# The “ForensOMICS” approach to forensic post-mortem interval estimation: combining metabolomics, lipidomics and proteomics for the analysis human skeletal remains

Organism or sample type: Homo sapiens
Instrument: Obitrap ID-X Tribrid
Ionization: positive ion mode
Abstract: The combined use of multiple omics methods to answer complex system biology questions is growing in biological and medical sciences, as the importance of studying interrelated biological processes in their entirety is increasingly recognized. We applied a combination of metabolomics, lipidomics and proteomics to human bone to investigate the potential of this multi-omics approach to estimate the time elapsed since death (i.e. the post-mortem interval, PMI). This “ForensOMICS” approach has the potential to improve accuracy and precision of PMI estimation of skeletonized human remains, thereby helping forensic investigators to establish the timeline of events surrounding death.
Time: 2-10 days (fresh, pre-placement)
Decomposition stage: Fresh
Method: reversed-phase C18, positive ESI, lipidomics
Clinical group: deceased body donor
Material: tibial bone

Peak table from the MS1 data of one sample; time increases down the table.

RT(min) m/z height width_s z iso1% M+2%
13.01 820.7381 2.9e6 3 - - -
13.06 838.7844 1.3e6 9 1 61 -
13.08 681.1407 6.0e5 25 - - -
13.11 921.7867 9.3e5 8 - - -
13.12 888.8007 8.7e5 4 1 58 -
13.12 945.8661 7.7e5 4 1 61 -
13.13 862.7844 1.8e6 4 1 59 -
13.13 922.7900 7.6e5 7 - - -
13.13 968.6671 6.9e5 3 - - -
13.14 869.7554 2.5e6 11 1 64 20
13.14 834.7896 1.8e6 7 - - -
13.14 848.7685 1.4e6 3 - - -
13.14 563.7373 1.3e6 23 - - -
13.14 944.8623 1.2e6 5 - - -
13.14 875.7879 1.1e6 2 - - -
13.14 911.7444 6.5e5 4 1 49 -
13.15 578.7471 6.3e5 14 - - -
13.15 611.0527 6.1e5 17 - - -
13.15 836.8019 5.8e5 6 - - -
13.16 627.7704 6.7e5 6 - - -
13.19 808.7742 1.2e6 6 1 60 26
13.19 680.8059 1.0e6 3 - - -
13.19 665.7965 9.6e5 11 - - -
13.19 525.0430 8.9e5 5 - - -
13.19 539.7181 8.3e5 6 - - -
13.19 839.7445 7.9e5 7 1 42 -
13.19 582.3709 7.7e5 3 - - -
13.19 771.5524 6.6e5 7 - - -
13.19 862.8187 6.5e5 4 1 66 -
13.19 813.7296 6.2e5 5 - - -
13.19 534.7215 5.8e5 14 - - -
13.20 860.8048 1.1e6 8 1 62 -
13.21 732.5460 1.0e6 4 - - -
13.21 835.7929 1.0e6 8 - - -
13.21 925.1413 6.5e5 4 - - -
13.21 683.9717 6.2e5 8 - - -
13.21 975.6613 6.0e5 4 - - -
13.26 708.5109 7.5e5 7 - - -
13.26 508.6601 7.2e5 8 - - -
13.27 598.4193 7.6e5 17 - - -
